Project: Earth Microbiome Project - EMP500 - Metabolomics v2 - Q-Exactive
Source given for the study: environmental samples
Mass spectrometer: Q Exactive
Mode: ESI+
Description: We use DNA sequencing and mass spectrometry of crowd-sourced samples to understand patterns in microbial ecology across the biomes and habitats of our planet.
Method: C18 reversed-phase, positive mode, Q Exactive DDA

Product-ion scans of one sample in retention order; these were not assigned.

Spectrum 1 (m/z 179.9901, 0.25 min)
# Mass int
60.0559 5
156.9745 41
174.9851 42
179.9905 100

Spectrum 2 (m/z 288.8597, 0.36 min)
# Mass int
90.9766 11
186.9118 100
204.9221 31
288.8602 37

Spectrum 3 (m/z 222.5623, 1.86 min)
# Mass int
59.0495 37
109.1003 28
119.0487 31
138.0911 100
163.0385 39
163.0755 38
165.0898 26
178.0514 67
190.1057 42

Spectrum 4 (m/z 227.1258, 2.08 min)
# Mass int
90.9762 8
109.0648 8
121.1010 8
123.0801 12
125.0954 9
149.0957 9
167.0700 26
167.1061 10
209.1170 7
227.1250 100

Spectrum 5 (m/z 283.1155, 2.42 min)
# Mass int
265.1409 59
283.1154 100

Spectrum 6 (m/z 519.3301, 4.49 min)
# Mass int
71.0494 7
93.0701 8
107.0854 8
109.0646 12
109.1014 9
119.0858 11
121.1015 9
123.0801 8
125.0962 18
127.1122 9
135.0809 9
137.0596 16
143.0854 8
163.1115 8
251.1267 8
309.1675 8
501.3194 8
519.3264 100

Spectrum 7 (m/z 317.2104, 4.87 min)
# Mass int
55.0184 15
71.0857 12
81.0700 13
91.0541 13
93.0699 15
105.0698 14
117.0698 14
119.0854 12
125.0959 21
131.0853 15
143.0856 16
145.1012 16
159.1167 12
169.1012 14
187.1113 14
203.1064 15
299.1986 18
317.2088 100

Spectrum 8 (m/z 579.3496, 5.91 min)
# Mass int
67.0546 17
69.0701 7
79.0544 8
81.0698 7
93.0696 8
95.0854 16
97.1011 19
107.0855 14
109.1013 11
119.0855 8
121.1006 11
125.0960 23
163.1115 8
189.1127 19
227.1267 11
228.1306 7
561.3199 7
579.3500 100

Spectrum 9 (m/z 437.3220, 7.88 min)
# Mass int
55.0547 5
57.0702 4
69.0700 6
81.0701 9
93.0701 5
95.0854 10
107.0854 5
109.1012 15
121.1011 7
133.1009 8
145.1013 6
187.1637 5
188.9704 4
196.9454 5
217.1574 4
383.9686 4
384.9980 4
437.3240 100

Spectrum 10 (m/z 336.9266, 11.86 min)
# Mass int
64.9777 100
200.9520 14

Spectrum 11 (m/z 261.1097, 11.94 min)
# Mass int
57.9351 14
62.9152 13
65.9839 12
90.9765 76
227.2258 16
256.8846 24
261.1063 100

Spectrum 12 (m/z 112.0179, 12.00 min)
# Mass int
70.9421 100
71.9405 5
88.0042 4
88.9524 56
89.0019 37
98.0072 20
106.9629 14

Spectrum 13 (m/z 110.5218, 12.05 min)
# Mass int
72.9373 6
77.9988 17
87.0040 100
88.0040 13
90.9476 5
96.0092 5
97.0094 4

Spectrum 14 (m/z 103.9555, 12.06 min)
# Mass int
60.9869 5
62.9295 51
78.9972 17
97.0077 100
99.0033 7

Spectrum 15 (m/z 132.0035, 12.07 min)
# Mass int
62.9295 39
72.9374 100
73.0287 5
88.0043 32
89.0020 12
90.9033 36
90.9477 58
97.0094 19
98.0072 7
99.0032 33
100.0243 3
103.9556 3
108.9138 4
108.9582 15
113.9637 61
115.9641 5
121.9661 36
122.0192 64

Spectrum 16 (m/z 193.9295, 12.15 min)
# Mass int
58.0656 29
107.0493 5
135.0439 100
188.9244 8
193.9302 5

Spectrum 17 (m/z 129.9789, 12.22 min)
# Mass int
70.9421 18
71.9297 5
77.9988 6
78.9970 5
86.0063 7
87.0041 100
88.9525 20
96.0092 9
97.0076 33
106.9628 6
107.9504 6
111.9683 11
113.9636 25
118.9673 5
120.0234 9
125.9607 4
129.9785 5

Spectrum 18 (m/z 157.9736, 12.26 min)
# Mass int
55.9348 7
75.9355 3
78.9973 8
97.0076 45
106.9919 47
111.9684 9
112.1120 5
125.0024 100
133.9746 4
134.9728 7
146.9609 4

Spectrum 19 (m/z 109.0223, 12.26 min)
# Mass int
51.9404 4
67.0547 4
67.9352 100
68.9430 7
72.9373 14
85.9455 5
86.0064 20
87.0041 36
90.9477 11
95.0117 3
96.0095 3
